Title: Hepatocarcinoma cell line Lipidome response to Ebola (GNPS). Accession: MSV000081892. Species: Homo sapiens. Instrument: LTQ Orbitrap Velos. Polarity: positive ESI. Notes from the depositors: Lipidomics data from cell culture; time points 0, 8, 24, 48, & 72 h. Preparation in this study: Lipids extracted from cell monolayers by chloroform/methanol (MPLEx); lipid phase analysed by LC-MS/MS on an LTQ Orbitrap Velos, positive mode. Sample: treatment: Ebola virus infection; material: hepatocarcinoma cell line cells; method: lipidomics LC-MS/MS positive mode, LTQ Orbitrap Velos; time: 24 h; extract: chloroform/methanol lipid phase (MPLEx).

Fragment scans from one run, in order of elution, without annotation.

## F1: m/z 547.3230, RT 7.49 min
529.444(100%)
184.053(83%)
528.436(66%)
530.420(27%)
185.114(9%)
487.430(9%)
459.341(7%)
511.312(7%)
490.332(7%)
417.367(6%)

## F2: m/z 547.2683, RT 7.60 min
529.461(100%)
530.436(32%)
487.273(22%)
528.459(18%)
184.197(13%)
501.453(10%)
417.393(7%)
489.426(6%)
485.582(6%)
459.422(6%)

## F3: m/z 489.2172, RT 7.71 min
377.092(100%)
489.212(61%)
321.029(61%)
433.155(42%)
147.021(15%)
123.042(6%)
123.080(5%)
117.010(5%)
401.344(4%)
145.988(4%)

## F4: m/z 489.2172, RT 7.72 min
433.175(100%)
377.063(64%)
471.392(28%)
472.358(9%)
480.908(7%)
470.395(5%)
401.389(5%)
431.445(4%)
453.309(3%)
359.250(3%)

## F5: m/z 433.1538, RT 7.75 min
377.120(100%)
335.157(71%)
279.175(28%)
321.033(23%)
415.318(10%)
271.253(10%)
215.096(9%)
223.062(7%)
244.992(7%)
159.096(4%)

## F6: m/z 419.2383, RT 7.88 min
401.316(100%)
363.288(25%)
359.161(17%)
402.249(16%)
331.293(14%)
373.378(11%)
383.358(10%)
361.358(10%)
400.336(10%)
123.030(9%)

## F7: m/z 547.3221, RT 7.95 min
529.473(100%)
530.462(37%)
528.558(16%)
487.400(13%)
417.304(12%)
459.498(11%)
512.427(8%)
489.350(7%)
501.443(6%)
311.356(6%)

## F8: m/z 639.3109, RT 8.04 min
583.250(100%)
582.247(47%)
527.187(31%)
526.185(23%)
639.312(14%)
394.090(10%)
395.092(7%)
393.087(7%)
525.180(5%)
337.024(4%)

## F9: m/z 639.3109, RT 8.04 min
582.356(100%)
583.293(96%)
581.351(11%)
526.209(4%)
527.247(3%)

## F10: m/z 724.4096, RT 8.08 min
638.487(100%)
707.584(44%)
706.597(37%)
637.503(29%)
705.624(29%)
666.674(21%)
663.439(20%)
689.664(19%)
649.438(18%)
671.584(16%)

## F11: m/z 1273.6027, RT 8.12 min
637.410(100%)
581.328(44%)
525.236(15%)
469.205(2%)

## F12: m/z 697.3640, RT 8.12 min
637.342(100%)
659.355(26%)
679.542(12%)
638.536(10%)
567.390(7%)
680.524(6%)
660.396(5%)
609.511(5%)
653.208(4%)
411.304(4%)
